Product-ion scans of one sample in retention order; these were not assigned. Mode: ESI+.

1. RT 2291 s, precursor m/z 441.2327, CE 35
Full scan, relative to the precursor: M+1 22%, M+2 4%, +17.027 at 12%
(129.0484, 196)
(146.8307, 555)
(192.2225, 45)
(193.1337, 55)
(278.0344, 60)
(278.9181, 240)
(295.1018, 43)
(296.0836, 35)
(308.1245, 48)
(308.9069, 1000)
(314.3063, 42)
(332.1668, 63)
(359.3201, 36)
(375.1626, 60)
(397.2439, 67)
(405.1939, 36)
(422.2362, 182)
(423.2859, 152)

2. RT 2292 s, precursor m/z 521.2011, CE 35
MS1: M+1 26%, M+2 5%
(163.1712, 118)
(273.0743, 905)
(311.1046, 146)
(315.2123, 146)
(323.1938, 198)
(341.1839, 384)
(345.3199, 833)
(359.0737, 754)
(371.2866, 138)
(388.3824, 202)
(389.2648, 332)
(398.3350, 153)
(439.7169, 138)
(485.2149, 345)
(486.1448, 128)
(489.3934, 146)
(502.3322, 147)
(503.3371, 1000)

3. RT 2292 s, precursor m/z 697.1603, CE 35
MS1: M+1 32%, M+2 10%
(287.1617, 976)
(313.0945, 26)
(329.1223, 43)
(387.3344, 33)
(449.1638, 1000)
(459.7026, 38)
(517.2208, 27)
(520.5616, 63)
(521.3199, 30)
(531.0263, 30)
(535.1982, 253)
(550.5421, 63)
(567.6544, 32)
(647.3821, 29)
(661.0489, 80)
(665.2657, 565)
(678.3079, 49)
(679.3381, 136)

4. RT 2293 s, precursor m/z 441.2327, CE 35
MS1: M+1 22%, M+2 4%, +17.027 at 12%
(149.1122, 99)
(194.1667, 278)
(298.1608, 231)
(302.1979, 29)
(309.0165, 50)
(315.7046, 85)
(333.1322, 30)
(340.2703, 122)
(364.0089, 54)
(365.1036, 64)
(372.0736, 66)
(380.2324, 33)
(394.0636, 45)
(405.8231, 61)
(423.5181, 203)
(424.2004, 1000)
(425.3939, 27)
(433.5012, 41)

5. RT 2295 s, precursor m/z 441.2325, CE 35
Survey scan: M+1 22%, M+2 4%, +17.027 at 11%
(129.0353, 158)
(146.9252, 459)
(192.1635, 27)
(278.7839, 224)
(295.0488, 78)
(296.1090, 24)
(308.7498, 1000)
(332.2664, 36)
(339.2081, 20)
(396.8191, 33)
(405.1765, 22)
(422.0897, 76)
(423.1535, 159)

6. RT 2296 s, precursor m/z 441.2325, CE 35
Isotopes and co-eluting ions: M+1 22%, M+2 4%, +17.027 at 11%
(146.9905, 94)
(194.1253, 335)
(279.2275, 87)
(298.1664, 283)
(302.1885, 58)
(309.0546, 128)
(315.8228, 61)
(322.1882, 55)
(340.0933, 117)
(353.6581, 58)
(368.0780, 60)
(372.0805, 60)
(393.9969, 154)
(397.9874, 63)
(406.2444, 123)
(424.1805, 1000)
(425.3282, 108)
(432.5249, 70)

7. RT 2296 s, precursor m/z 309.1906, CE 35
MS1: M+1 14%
(111.1282, 61)
(129.0362, 447)
(146.9954, 1000)
(164.9852, 107)
(174.9262, 50)
(217.1624, 72)
(244.7942, 50)
(248.8381, 49)
(255.1302, 49)
(263.2413, 104)
(267.0987, 86)
(273.0580, 199)
(277.0803, 56)
(281.2819, 111)
(291.0060, 874)
(291.9946, 67)
(294.2573, 62)
(300.1669, 78)

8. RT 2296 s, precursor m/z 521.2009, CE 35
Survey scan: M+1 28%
(236.9369, 78)
(273.0794, 549)
(315.3019, 69)
(323.0961, 152)
(341.0892, 237)
(345.2991, 1000)
(359.0557, 300)
(371.0529, 157)
(388.9809, 143)
(401.1296, 119)
(439.7386, 69)
(463.1428, 106)
(476.5026, 69)
(485.1177, 105)
(502.2464, 125)
(503.3293, 594)
(511.8178, 85)
(512.4320, 99)

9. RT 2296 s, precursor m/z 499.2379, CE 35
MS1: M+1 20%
(143.1116, 145)
(247.1719, 353)
(286.1451, 121)
(319.3508, 163)
(320.8344, 193)
(322.3929, 301)
(323.2668, 215)
(338.8932, 441)
(365.1824, 143)
(390.9308, 166)
(439.4947, 202)
(453.3540, 126)
(455.1765, 327)
(463.3593, 166)
(464.4769, 156)
(480.3792, 394)
(481.3144, 1000)
(489.8799, 152)

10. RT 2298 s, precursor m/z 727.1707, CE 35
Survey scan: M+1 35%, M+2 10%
(317.1118, 1000)
(359.1789, 74)
(479.1094, 654)
(547.1679, 80)
(565.1362, 155)

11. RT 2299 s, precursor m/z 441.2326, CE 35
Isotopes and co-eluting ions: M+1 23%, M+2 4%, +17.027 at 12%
(147.0289, 199)
(149.0981, 83)
(194.2325, 269)
(279.1453, 211)
(280.1836, 123)
(289.0403, 96)
(298.1162, 182)
(308.8198, 352)
(340.1551, 136)
(375.0800, 148)
(393.4375, 121)
(394.1956, 94)
(397.3409, 168)
(423.4427, 640)
(424.2130, 1000)
(425.1248, 92)
(432.3930, 101)
(433.1902, 130)

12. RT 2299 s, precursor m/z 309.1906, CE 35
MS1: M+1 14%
(111.0180, 93)
(127.0404, 55)
(129.0885, 498)
(146.9919, 922)
(165.0823, 82)
(174.8761, 68)
(237.1881, 63)
(243.0234, 44)
(245.2424, 54)
(249.0180, 78)
(252.1588, 104)
(263.1888, 153)
(273.1425, 80)
(277.1655, 70)
(281.2119, 110)
(290.2470, 135)
(291.1229, 1000)
(294.1840, 60)

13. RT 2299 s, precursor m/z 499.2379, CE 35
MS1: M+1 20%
(160.8878, 337)
(247.1704, 307)
(251.2568, 148)
(286.0797, 351)
(320.9084, 393)
(322.8722, 294)
(336.8221, 206)
(338.7836, 345)
(359.1447, 176)
(367.1551, 364)
(439.2018, 148)
(452.6603, 173)
(455.2671, 185)
(463.3507, 316)
(480.6642, 595)
(481.3857, 1000)
(482.2929, 399)
(489.9113, 144)

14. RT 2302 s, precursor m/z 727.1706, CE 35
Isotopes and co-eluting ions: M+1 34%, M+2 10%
(302.1695, 23)
(317.1046, 1000)
(359.1163, 75)
(461.0963, 23)
(479.1097, 676)
(547.2606, 65)
(565.0801, 169)

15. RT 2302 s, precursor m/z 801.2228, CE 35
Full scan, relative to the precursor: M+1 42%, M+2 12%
(258.1353, 21)
(286.1570, 103)
(301.0786, 1000)

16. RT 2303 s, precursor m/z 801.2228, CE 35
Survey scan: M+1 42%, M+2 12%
(286.0215, 87)
(301.0991, 1000)
(302.1143, 119)

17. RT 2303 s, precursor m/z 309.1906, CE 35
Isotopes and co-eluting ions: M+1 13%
(111.0472, 93)
(126.9465, 87)
(129.0737, 399)
(145.0719, 40)
(146.9221, 1000)
(164.9734, 56)
(179.0665, 42)
(234.9893, 38)
(243.1217, 40)
(249.0294, 77)
(263.1442, 97)
(264.9948, 61)
(273.1536, 71)
(277.1671, 49)
(279.1472, 40)
(281.2470, 149)
(289.9757, 135)
(291.1480, 723)

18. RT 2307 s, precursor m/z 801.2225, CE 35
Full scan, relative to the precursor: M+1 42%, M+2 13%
(286.0766, 95)
(301.1045, 1000)

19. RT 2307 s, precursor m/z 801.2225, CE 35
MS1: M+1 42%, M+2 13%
(258.1262, 21)
(286.0834, 97)
(287.1133, 34)
(301.0897, 1000)
(302.1077, 307)

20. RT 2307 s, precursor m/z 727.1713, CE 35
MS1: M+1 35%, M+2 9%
(302.0683, 35)
(317.0645, 1000)
(359.1269, 94)
(461.2356, 20)
(479.1287, 793)
(547.2947, 62)
(565.1647, 135)

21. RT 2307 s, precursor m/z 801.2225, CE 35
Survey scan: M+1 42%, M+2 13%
(258.0852, 24)
(286.0938, 95)
(287.1564, 61)
(301.1458, 1000)
(302.1285, 647)
(303.1913, 71)

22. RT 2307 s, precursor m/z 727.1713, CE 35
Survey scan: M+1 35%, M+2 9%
(302.1525, 30)
(317.1003, 1000)
(318.1356, 306)
(359.1121, 80)
(360.3278, 32)
(461.2092, 46)
(479.1396, 604)
(480.1827, 254)
(547.0645, 73)
(548.1995, 24)
(565.0741, 174)
(566.2009, 75)
(709.4382, 34)

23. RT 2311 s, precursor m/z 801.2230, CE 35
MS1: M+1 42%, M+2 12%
(286.1301, 91)
(301.1106, 1000)

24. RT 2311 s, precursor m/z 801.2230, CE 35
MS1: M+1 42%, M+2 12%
(258.0613, 21)
(286.0942, 81)
(287.0934, 33)
(301.1315, 1000)
(302.1435, 365)

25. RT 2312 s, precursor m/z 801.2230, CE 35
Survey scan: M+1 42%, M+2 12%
(258.0718, 24)
(286.0900, 92)
(287.0953, 63)
(301.1313, 1000)
(302.1440, 660)
(303.0756, 81)

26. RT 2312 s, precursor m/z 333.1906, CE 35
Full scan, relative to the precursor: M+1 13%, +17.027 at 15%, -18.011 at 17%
(127.0122, 44)
(133.1193, 22)
(135.0904, 153)
(144.9845, 73)
(162.9855, 55)
(170.9922, 28)
(193.0177, 37)
(201.1818, 47)
(207.0775, 21)
(219.0899, 31)
(233.1985, 31)
(243.2072, 79)
(249.1053, 61)
(261.2198, 214)
(279.1835, 561)
(297.0793, 876)
(315.1126, 1000)

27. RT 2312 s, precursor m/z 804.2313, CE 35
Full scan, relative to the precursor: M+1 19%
(258.0802, 23)
(286.0627, 111)
(287.1039, 87)
(288.1517, 64)
(301.1124, 1000)
(302.1264, 921)
(303.1180, 536)
(304.2357, 126)

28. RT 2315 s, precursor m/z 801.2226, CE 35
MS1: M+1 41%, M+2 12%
(258.1530, 29)
(286.0349, 87)
(287.0690, 53)
(301.0881, 1000)
(302.1227, 718)
(303.1376, 93)

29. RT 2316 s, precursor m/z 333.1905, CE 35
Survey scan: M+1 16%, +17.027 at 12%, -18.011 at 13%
(107.0481, 25)
(127.0018, 51)
(135.1196, 189)
(145.0179, 86)
(146.9780, 28)
(152.9930, 29)
(162.9947, 74)
(170.9859, 30)
(192.9976, 28)
(201.1738, 32)
(219.1993, 36)
(231.1211, 34)
(243.1870, 68)
(249.1593, 57)
(261.1965, 233)
(279.1167, 612)
(297.0573, 943)
(315.0921, 1000)

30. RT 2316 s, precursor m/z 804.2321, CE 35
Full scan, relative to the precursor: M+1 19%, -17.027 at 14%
(258.1873, 26)
(286.0550, 100)
(287.1131, 90)
(288.2356, 46)
(301.1558, 1000)
(302.1256, 888)
(303.1286, 546)
(304.1788, 142)

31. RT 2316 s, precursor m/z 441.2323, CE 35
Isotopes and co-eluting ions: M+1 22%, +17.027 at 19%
(146.8987, 329)
(247.1242, 126)
(279.0419, 205)
(308.7619, 660)
(321.2270, 133)
(339.2253, 117)
(352.3977, 97)
(363.2991, 92)
(381.0982, 97)
(394.3464, 148)
(395.2081, 266)
(396.2808, 161)
(397.1915, 239)
(405.2072, 218)
(422.3090, 421)
(423.2232, 1000)
(431.9659, 257)
(432.8273, 135)

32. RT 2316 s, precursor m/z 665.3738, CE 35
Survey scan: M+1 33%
(309.8488, 220)
(371.2629, 127)
(382.9547, 237)
(403.2975, 132)
(444.8813, 185)
(489.1337, 238)
(503.1905, 212)
(545.5250, 141)
(566.6259, 280)
(571.0770, 179)
(618.3833, 279)
(621.6111, 199)
(629.3176, 138)
(640.4866, 427)
(645.4627, 151)
(647.4039, 1000)
(653.1432, 263)
(654.9897, 277)

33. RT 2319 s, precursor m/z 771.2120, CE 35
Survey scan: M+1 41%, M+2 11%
(229.1207, 28)
(230.1071, 20)
(257.0218, 25)
(258.0899, 56)
(268.1769, 26)
(271.0977, 21)
(286.1689, 126)
(301.1271, 1000)

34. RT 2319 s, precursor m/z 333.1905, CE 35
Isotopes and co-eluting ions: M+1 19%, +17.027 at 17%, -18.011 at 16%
(126.9770, 36)
(135.1291, 197)
(144.9933, 66)
(159.1202, 24)
(162.8485, 63)
(165.0405, 23)
(193.1328, 31)
(201.0753, 33)
(215.1738, 22)
(219.1311, 31)
(225.0781, 24)
(231.1890, 35)
(243.1484, 80)
(249.1295, 55)
(261.1847, 184)
(279.1827, 549)
(297.2167, 822)
(315.1122, 1000)

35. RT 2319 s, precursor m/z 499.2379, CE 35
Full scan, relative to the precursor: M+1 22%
(143.1170, 192)
(161.0799, 502)
(286.2329, 130)
(289.1417, 98)
(318.8415, 142)
(320.8568, 709)
(322.9948, 499)
(331.2234, 147)
(333.3153, 168)
(335.1168, 333)
(336.4122, 138)
(338.9030, 262)
(353.2546, 140)
(394.0747, 99)
(455.2204, 249)
(463.0002, 141)
(480.4370, 471)
(481.2943, 1000)

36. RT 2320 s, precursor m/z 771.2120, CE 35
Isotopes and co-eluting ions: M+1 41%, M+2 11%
(229.0567, 39)
(230.0543, 27)
(257.0683, 31)
(258.0992, 88)
(268.0414, 40)
(286.1062, 184)
(301.1194, 1000)
(302.0896, 136)

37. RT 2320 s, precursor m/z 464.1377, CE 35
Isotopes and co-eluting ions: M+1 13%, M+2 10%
(213.0380, 197)
(215.0996, 35)
(284.7864, 25)
(302.1040, 1000)
(375.0762, 21)
(419.3070, 21)
(446.3611, 20)

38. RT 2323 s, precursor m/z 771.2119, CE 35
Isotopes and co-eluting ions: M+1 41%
(229.0331, 42)
(257.0510, 32)
(258.1901, 52)
(268.0827, 31)
(286.1594, 152)
(301.1001, 1000)

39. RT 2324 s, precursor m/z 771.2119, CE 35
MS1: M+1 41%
(229.1149, 39)
(230.0938, 30)
(257.0871, 29)
(258.0680, 76)
(268.1093, 45)
(286.0740, 181)
(301.1281, 1000)
(302.1986, 158)

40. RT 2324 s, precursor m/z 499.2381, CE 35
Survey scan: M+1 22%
(161.0143, 235)
(163.0304, 86)
(286.2346, 75)
(289.0679, 90)
(319.2357, 97)
(320.7572, 305)
(322.8511, 158)
(335.1622, 270)
(336.7752, 92)
(338.8539, 284)
(367.0715, 97)
(439.7421, 168)
(451.1161, 104)
(455.3460, 172)
(463.3842, 153)
(480.4946, 360)
(481.2561, 1000)
(490.0812, 84)

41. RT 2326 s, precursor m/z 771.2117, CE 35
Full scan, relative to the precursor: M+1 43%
(228.9559, 40)
(257.1092, 29)
(258.1882, 55)
(268.1061, 32)
(286.1451, 121)
(301.1191, 1000)

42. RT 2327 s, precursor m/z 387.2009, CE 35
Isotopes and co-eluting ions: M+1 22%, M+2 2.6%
(147.1490, 25)
(149.0377, 89)
(161.0686, 41)
(165.1104, 25)
(189.1443, 90)
(207.0511, 1000)
(213.1340, 30)
(224.8574, 343)
(329.7562, 36)
(367.2614, 21)
(368.0387, 49)
(369.0186, 434)

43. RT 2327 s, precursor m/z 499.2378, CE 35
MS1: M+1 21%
(143.0490, 83)
(160.8371, 315)
(163.1602, 112)
(288.3118, 63)
(319.2683, 139)
(320.7649, 263)
(322.8653, 271)
(334.9252, 173)
(338.8647, 335)
(401.3185, 63)
(437.3779, 62)
(445.3713, 63)
(453.2128, 58)
(455.1537, 202)
(462.2539, 56)
(463.2276, 98)
(480.4465, 327)
(481.2580, 1000)

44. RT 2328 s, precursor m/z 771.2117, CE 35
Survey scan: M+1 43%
(229.0681, 34)
(230.1442, 35)
(257.0766, 31)
(258.1290, 72)
(268.0441, 28)
(286.0771, 195)
(301.0892, 1000)
(302.0945, 219)

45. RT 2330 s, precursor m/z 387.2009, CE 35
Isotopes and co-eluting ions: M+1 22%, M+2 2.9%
(147.1720, 21)
(149.0943, 84)
(161.1467, 46)
(163.0998, 31)
(165.0365, 27)
(189.1759, 128)
(207.1269, 1000)
(224.9531, 288)
(329.7553, 33)
(367.9571, 21)
(368.9131, 402)

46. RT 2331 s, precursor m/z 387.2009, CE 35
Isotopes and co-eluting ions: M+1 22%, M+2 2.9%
(116.0014, 151)
(120.0251, 58)
(164.0973, 38)
(190.1050, 105)
(207.0609, 316)
(208.1478, 625)
(213.1266, 562)
(214.1263, 94)
(226.1513, 141)
(315.7034, 285)
(326.1719, 55)
(329.9040, 1000)
(331.0358, 49)
(341.3615, 59)
(342.3020, 112)
(360.2507, 53)
(370.3585, 371)
(379.2486, 47)

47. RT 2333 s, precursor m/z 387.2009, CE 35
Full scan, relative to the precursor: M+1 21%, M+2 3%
(116.0181, 171)
(146.9101, 76)
(207.0396, 385)
(208.0775, 438)
(213.1850, 572)
(214.2706, 139)
(225.0356, 94)
(225.9982, 218)
(307.9506, 99)
(316.1457, 223)
(329.6674, 1000)
(330.3042, 767)
(331.1047, 125)
(341.3014, 89)
(369.3844, 256)
(370.2175, 703)
(372.4572, 85)
(378.3563, 105)

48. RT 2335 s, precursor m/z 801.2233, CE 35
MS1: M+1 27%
(286.1748, 73)
(301.0931, 1000)

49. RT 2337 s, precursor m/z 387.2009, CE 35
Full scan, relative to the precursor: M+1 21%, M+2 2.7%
(115.9250, 247)
(207.0455, 344)
(208.0254, 115)
(213.1358, 672)
(214.1473, 209)
(225.0122, 108)
(276.1620, 71)
(297.2431, 101)
(315.9480, 474)
(329.8820, 1000)
(330.7965, 87)
(343.1979, 78)
(352.1053, 65)
(368.0796, 102)
(369.1151, 292)
(370.1490, 374)
(371.4095, 99)
(375.2740, 70)

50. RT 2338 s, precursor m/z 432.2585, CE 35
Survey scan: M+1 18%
(149.0638, 56)
(161.1595, 29)
(165.1364, 32)
(189.1198, 93)
(207.1303, 1000)
(224.9171, 450)
(367.8480, 30)
(368.8216, 291)
(386.3507, 164)
(386.9648, 792)
(414.1943, 35)

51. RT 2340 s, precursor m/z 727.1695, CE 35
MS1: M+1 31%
(317.0959, 1000)
(359.1405, 100)
(410.4145, 38)
(416.2064, 32)
(461.2114, 79)
(479.2007, 946)
(482.6625, 39)
(547.1588, 75)
(551.5640, 39)
(565.0596, 468)
(596.9693, 32)
(612.3207, 32)
(637.7518, 37)
(641.2630, 70)
(673.9831, 34)
(682.1257, 32)
(708.1588, 137)
(709.0154, 102)

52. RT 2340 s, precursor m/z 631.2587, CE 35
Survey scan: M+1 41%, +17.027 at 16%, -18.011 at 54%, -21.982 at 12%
(301.0228, 71)
(395.2645, 66)
(398.3096, 59)
(438.9667, 195)
(440.2561, 111)
(454.1849, 95)
(455.2396, 1000)
(468.4758, 262)
(498.4196, 332)
(506.8852, 63)
(584.5888, 251)
(586.6320, 99)
(593.5187, 68)
(612.1777, 367)
(613.2740, 283)
(614.3356, 78)
(617.3223, 163)
(622.1744, 153)

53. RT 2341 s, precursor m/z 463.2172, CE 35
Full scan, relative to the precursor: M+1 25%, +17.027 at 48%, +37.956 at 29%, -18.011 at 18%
(151.0076, 24)
(283.1249, 33)
(300.0627, 22)
(301.1169, 1000)
(331.3309, 30)
(374.4502, 174)
(375.2746, 23)
(382.1433, 45)
(382.7903, 27)
(419.3582, 749)
(427.1737, 28)
(433.4561, 23)
(444.1337, 32)
(445.3506, 204)
(446.3598, 29)

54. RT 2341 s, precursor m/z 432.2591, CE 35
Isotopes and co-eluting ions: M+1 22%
(149.1341, 66)
(161.1496, 35)
(165.0263, 30)
(182.9279, 22)
(189.1697, 77)
(207.0557, 1000)
(224.2743, 75)
(224.9101, 421)
(368.2780, 114)
(369.1050, 209)
(386.3183, 171)
(386.9331, 750)
(413.2073, 22)
(414.1353, 52)

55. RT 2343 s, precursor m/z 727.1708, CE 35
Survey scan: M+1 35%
(317.0769, 1000)
(317.8689, 24)
(322.2786, 27)
(359.2949, 93)
(389.4257, 24)
(460.9252, 35)
(479.1404, 784)
(524.3781, 21)
(547.2389, 69)
(565.1409, 580)
(581.6428, 25)
(647.5922, 35)
(654.5794, 39)
(675.9466, 29)
(691.4981, 29)
(708.2794, 78)
(709.1473, 213)

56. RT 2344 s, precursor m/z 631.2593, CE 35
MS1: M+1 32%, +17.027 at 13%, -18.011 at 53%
(182.0742, 197)
(183.1343, 126)
(411.1474, 209)
(455.2385, 1000)
(468.3329, 560)
(469.1958, 165)
(497.8681, 166)
(498.5063, 569)
(499.2799, 145)
(500.6093, 138)
(539.6827, 124)
(570.4731, 126)
(584.9904, 176)
(586.4803, 97)
(612.4877, 257)
(613.2792, 469)
(614.2190, 211)
(621.9991, 196)

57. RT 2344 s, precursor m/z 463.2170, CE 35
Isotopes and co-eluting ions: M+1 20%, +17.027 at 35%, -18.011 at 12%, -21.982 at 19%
(282.9989, 26)
(301.1007, 1000)
(331.3160, 22)
(372.0945, 23)
(374.4604, 47)
(375.3520, 22)
(377.3243, 35)
(382.1252, 36)
(419.3320, 727)
(444.2306, 29)
(445.1792, 150)
(454.1364, 21)

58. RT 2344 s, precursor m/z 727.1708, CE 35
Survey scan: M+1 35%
(302.2933, 93)
(317.1050, 1000)
(318.1883, 752)
(360.3185, 287)
(479.1331, 558)
(480.1661, 816)
(564.9263, 262)
(566.1786, 507)
(605.4950, 93)
(613.5009, 86)
(667.1959, 86)
(678.3864, 156)
(683.6887, 111)
(684.3748, 86)
(700.4442, 108)
(704.8835, 236)
(709.3130, 272)
(710.3639, 319)

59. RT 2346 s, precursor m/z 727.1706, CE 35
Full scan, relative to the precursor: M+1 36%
(317.0924, 1000)
(359.1212, 67)
(383.2610, 21)
(413.3545, 22)
(425.3864, 37)
(461.2655, 42)
(479.2010, 649)
(529.4197, 22)
(547.4343, 46)
(565.1318, 618)
(639.9794, 23)
(691.3652, 34)
(708.5766, 80)
(709.3271, 85)

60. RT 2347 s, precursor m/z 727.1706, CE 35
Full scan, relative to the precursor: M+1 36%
(302.0280, 77)
(317.1377, 1000)
(318.1656, 455)
(359.2227, 54)
(433.3483, 68)
(479.1987, 486)
(480.2489, 333)
(551.3005, 57)
(552.4888, 67)
(565.0463, 416)
(566.2094, 500)
(595.0383, 41)
(603.2434, 65)
(605.3217, 52)
(678.5717, 71)
(692.3201, 82)
(709.2528, 306)
(710.2803, 131)

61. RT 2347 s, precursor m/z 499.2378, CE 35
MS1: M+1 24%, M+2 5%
(142.9940, 28)
(144.0802, 201)
(162.0736, 416)
(186.1806, 38)
(204.0547, 117)
(228.1068, 25)
(270.2071, 34)
(288.0456, 77)
(306.2118, 144)
(308.1074, 141)
(320.2745, 33)
(321.1855, 22)
(324.1559, 105)
(335.1557, 29)
(338.1611, 65)
(380.1082, 461)
(464.2940, 66)
(482.1705, 1000)

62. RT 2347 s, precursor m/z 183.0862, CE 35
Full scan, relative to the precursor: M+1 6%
(68.9347, 34)
(98.9472, 35)
(111.0174, 31)
(128.9947, 117)
(141.9888, 20)
(146.9773, 643)
(164.9821, 1000)

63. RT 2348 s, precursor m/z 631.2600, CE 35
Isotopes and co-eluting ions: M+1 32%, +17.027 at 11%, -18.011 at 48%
(181.9451, 244)
(314.0574, 154)
(315.1345, 83)
(318.3528, 60)
(455.3497, 716)
(468.3271, 91)
(469.3618, 129)
(498.2990, 1000)
(499.2725, 338)
(513.4010, 72)
(579.7188, 52)
(586.4297, 55)
(587.4952, 111)
(603.5633, 56)
(608.0952, 55)
(612.3937, 302)
(613.3384, 549)
(614.3903, 66)

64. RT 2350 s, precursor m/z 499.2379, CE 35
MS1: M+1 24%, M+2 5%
(143.1437, 323)
(145.0117, 108)
(160.8562, 560)
(162.8095, 87)
(301.0498, 91)
(319.1573, 276)
(320.8297, 670)
(322.8201, 463)
(333.2253, 99)
(334.6785, 125)
(335.2944, 267)
(337.1132, 228)
(338.9882, 625)
(451.3416, 126)
(462.7578, 101)
(463.3647, 343)
(480.4922, 262)
(481.3286, 1000)

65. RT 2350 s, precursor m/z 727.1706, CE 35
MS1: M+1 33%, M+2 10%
(231.1941, 80)
(317.0364, 1000)
(318.1725, 649)
(479.1671, 498)
(480.2392, 435)
(533.3589, 69)
(547.1605, 68)
(565.1220, 344)
(566.2177, 292)
(596.2896, 70)
(599.3602, 65)
(621.6887, 139)
(637.4183, 122)
(685.4762, 101)
(691.0355, 115)
(692.4094, 144)
(709.2701, 238)
(710.3770, 111)

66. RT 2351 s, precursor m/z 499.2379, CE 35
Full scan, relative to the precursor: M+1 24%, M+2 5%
(143.0359, 31)
(144.0097, 196)
(161.9971, 454)
(186.1806, 45)
(204.1404, 130)
(270.1843, 29)
(288.1595, 77)
(306.1678, 123)
(308.1737, 111)
(320.1916, 58)
(324.1542, 115)
(335.1458, 23)
(336.0889, 30)
(338.2194, 46)
(380.1474, 565)
(464.2035, 78)
(482.1787, 1000)

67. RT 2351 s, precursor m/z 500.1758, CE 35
(142.8776, 51)
(144.0259, 130)
(160.8366, 38)
(162.1149, 268)
(204.0793, 140)
(288.1855, 130)
(306.2224, 89)
(308.2097, 66)
(319.0441, 36)
(320.2862, 74)
(323.3888, 65)
(324.1593, 90)
(335.1709, 50)
(338.1349, 40)
(380.1113, 500)
(464.2974, 65)
(481.4195, 281)
(482.2045, 1000)

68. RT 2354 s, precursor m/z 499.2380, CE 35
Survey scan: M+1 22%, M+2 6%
(143.0220, 302)
(144.0949, 79)
(160.8577, 702)
(162.9493, 183)
(318.9311, 358)
(320.8499, 737)
(322.2703, 149)
(323.0772, 498)
(333.2568, 153)
(335.1948, 489)
(337.0832, 168)
(339.0862, 688)
(367.1781, 100)
(451.2917, 368)
(455.3749, 79)
(463.2959, 359)
(480.7992, 473)
(481.4260, 1000)

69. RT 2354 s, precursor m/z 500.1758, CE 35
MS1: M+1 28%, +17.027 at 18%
(143.0984, 37)
(144.1076, 204)
(162.0130, 368)
(186.1271, 45)
(204.0252, 158)
(288.2980, 67)
(306.1730, 96)
(308.1591, 92)
(320.3137, 88)
(324.1720, 142)
(335.2013, 39)
(336.1440, 38)
(338.1583, 45)
(338.9668, 47)
(380.1387, 542)
(464.3258, 44)
(481.2043, 147)
(482.2846, 1000)

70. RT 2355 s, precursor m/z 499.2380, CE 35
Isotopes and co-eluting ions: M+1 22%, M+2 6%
(143.9886, 181)
(162.0437, 457)
(186.0613, 36)
(204.1449, 158)
(270.1865, 38)
(288.1657, 71)
(306.1948, 142)
(308.1367, 84)
(320.1757, 44)
(324.1454, 93)
(335.2291, 31)
(338.1000, 61)
(361.9017, 33)
(380.0484, 571)
(463.4472, 35)
(464.3206, 60)
(481.5080, 171)
(482.2834, 1000)

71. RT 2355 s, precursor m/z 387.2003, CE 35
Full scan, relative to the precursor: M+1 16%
(116.0426, 110)
(149.1885, 81)
(163.0284, 48)
(189.0329, 82)
(207.0560, 816)
(213.2147, 523)
(225.1073, 298)
(307.6742, 72)
(315.6801, 402)
(329.0621, 76)
(329.7623, 1000)
(339.0909, 67)
(343.1683, 133)
(362.3117, 80)
(368.4091, 238)
(369.1971, 507)
(377.7445, 45)
(378.4668, 55)

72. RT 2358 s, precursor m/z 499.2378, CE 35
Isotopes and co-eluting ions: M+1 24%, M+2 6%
(142.9870, 132)
(144.8472, 51)
(160.9234, 410)
(163.1836, 55)
(254.9432, 34)
(300.8472, 66)
(317.0497, 63)
(318.9904, 344)
(320.3816, 151)
(321.1100, 270)
(322.8789, 251)
(335.1332, 235)
(336.7817, 68)
(338.9396, 427)
(445.4450, 41)
(451.3306, 175)
(463.3034, 297)
(481.1089, 1000)

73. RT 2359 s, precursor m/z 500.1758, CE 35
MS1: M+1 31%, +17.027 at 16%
(143.0703, 48)
(144.1226, 165)
(162.1099, 356)
(203.9952, 156)
(288.1713, 127)
(306.1555, 111)
(308.2002, 102)
(323.0596, 45)
(324.1246, 104)
(335.1833, 44)
(337.3834, 59)
(338.2222, 56)
(380.1132, 571)
(451.3836, 55)
(463.4398, 54)
(464.3592, 62)
(481.2560, 228)
(482.3345, 1000)

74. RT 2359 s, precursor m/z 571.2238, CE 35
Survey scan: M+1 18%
(231.1806, 285)
(248.9582, 261)
(277.2904, 182)
(294.1464, 772)
(295.1655, 327)
(358.9377, 146)
(377.1479, 771)
(389.2444, 158)
(395.2360, 802)
(406.3921, 285)
(407.1138, 447)
(409.1645, 178)
(424.2799, 898)
(425.1172, 634)
(442.4178, 160)
(533.9540, 185)
(552.2654, 395)
(553.2405, 1000)

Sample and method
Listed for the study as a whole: Petroselinum crispum, blank sample
Acquired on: LTQ-FT (Thermo Fisher Scientific)
Run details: treatment: cultivation shelf grown, 34S labeled; tissue: shoot; organism: Petroselinum crispum; cultivar: Paramount
Study: LC-MS analysis of parsley
Accession: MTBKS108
